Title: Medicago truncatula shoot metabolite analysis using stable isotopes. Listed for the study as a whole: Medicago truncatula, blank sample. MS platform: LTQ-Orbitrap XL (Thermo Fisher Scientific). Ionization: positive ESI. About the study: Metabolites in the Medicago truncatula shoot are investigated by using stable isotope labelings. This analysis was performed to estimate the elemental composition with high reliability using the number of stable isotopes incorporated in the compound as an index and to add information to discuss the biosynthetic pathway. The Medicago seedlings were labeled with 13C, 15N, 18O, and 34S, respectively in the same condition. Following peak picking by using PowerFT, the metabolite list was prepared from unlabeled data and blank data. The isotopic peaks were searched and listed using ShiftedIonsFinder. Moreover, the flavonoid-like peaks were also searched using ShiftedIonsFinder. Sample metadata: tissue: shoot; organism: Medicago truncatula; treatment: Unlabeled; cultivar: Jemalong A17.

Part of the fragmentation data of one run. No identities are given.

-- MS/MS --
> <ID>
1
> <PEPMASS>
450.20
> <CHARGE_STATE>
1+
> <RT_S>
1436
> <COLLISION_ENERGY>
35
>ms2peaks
167.12 3
243.09 2
369.27 3
378.36 2
379.15 4
387.23 2
396.61 2
397.25 8
413.90 6
415.05 93
430.87 3
431.90 11
432.77 100
441.68 3

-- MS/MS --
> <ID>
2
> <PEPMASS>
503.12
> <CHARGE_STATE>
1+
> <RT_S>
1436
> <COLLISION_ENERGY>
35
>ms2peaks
255.13 100

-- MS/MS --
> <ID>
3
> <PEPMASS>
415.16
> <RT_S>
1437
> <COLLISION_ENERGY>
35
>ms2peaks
121.11 10
123.15 4
127.09 6
147.08 3
149.09 29
167.09 38
187.06 3
191.22 4
193.11 3
201.16 3
211.28 5
213.12 14
215.22 8
229.22 7
231.06 12
233.24 11
239.20 7
247.03 4
257.25 23
275.16 15
293.34 5
329.17 3
333.08 3
355.27 4
361.28 8
371.37 40
379.26 13
397.18 100

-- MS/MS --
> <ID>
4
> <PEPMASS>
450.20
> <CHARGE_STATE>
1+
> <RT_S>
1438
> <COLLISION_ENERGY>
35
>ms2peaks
167.14 2
184.99 2
379.07 7
397.07 12
414.49 27
415.13 95
430.69 2
432.09 26
432.85 100

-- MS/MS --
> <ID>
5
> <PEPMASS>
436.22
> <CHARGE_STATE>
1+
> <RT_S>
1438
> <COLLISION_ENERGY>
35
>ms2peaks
135.21 8
136.09 9
153.12 8
154.17 6
171.07 2
226.31 3
231.02 18
232.12 8
243.19 2
248.95 100
249.99 68
266.56 4
305.17 5
318.10 3
348.59 3
351.21 3
359.96 5
361.43 3
366.11 11
384.13 31
391.24 4
392.02 7
393.33 23
401.29 14
402.20 84
419.15 33
419.93 15
430.99 2

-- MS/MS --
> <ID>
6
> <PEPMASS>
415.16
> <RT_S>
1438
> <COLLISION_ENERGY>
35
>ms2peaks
121.10 15
123.13 3
127.06 6
131.05 3
147.09 4
149.08 32
161.15 3
167.14 35
175.18 3
189.11 3
191.19 4
211.13 6
213.08 13
215.26 8
229.18 6
231.07 15
233.15 12
239.23 8
247.16 7
257.18 26
275.21 18
293.22 7
329.14 3
355.14 4
361.11 11
371.22 42
379.11 19
397.18 100

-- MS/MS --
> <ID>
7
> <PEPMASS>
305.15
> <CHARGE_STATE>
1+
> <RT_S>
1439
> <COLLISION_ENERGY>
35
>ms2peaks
152.09 8
164.07 20
170.03 6
182.18 14
287.08 100

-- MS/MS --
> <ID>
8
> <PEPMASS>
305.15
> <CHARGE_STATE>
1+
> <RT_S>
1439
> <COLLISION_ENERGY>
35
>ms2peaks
152.08 10
164.08 21
170.12 8
182.06 17
287.09 100
288.09 13

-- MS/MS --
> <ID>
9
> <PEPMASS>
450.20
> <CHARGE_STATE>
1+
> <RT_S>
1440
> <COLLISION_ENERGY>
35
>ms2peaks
167.02 3
361.18 3
369.26 3
379.03 6
396.90 16
414.43 23
415.05 100
431.68 5
432.76 83

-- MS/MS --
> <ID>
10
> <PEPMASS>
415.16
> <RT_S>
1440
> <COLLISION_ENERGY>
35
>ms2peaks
121.12 22
123.07 5
127.09 6
149.05 33
167.20 38
175.02 4
187.18 4
189.19 3
191.11 7
209.09 3
211.17 4
213.20 20
215.20 7
229.25 7
231.15 17
233.20 12
239.27 6
247.16 8
257.20 22
275.19 15
293.14 5
333.34 4
351.22 4
361.12 13
371.27 51
378.53 4
379.18 15
397.10 100

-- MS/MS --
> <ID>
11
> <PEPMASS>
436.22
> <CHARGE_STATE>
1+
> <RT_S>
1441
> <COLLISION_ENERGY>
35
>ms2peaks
136.13 7
149.14 4
153.04 10
154.17 10
231.05 18
232.07 15
238.08 4
248.92 100
250.04 92
305.13 8
317.39 4
348.41 6
366.21 5
375.30 7
376.57 6
383.50 5
384.30 23
391.30 9
392.01 15
393.27 23
401.53 32
402.22 56
405.15 14
407.41 4
418.69 22
419.33 55
420.10 13
428.26 6

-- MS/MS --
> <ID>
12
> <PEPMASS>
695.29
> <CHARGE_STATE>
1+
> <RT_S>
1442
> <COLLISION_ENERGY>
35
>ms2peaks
333.30 3
351.15 2
524.31 4
538.32 33
556.30 35
613.32 2
631.33 3
645.24 9
663.26 100
677.16 5
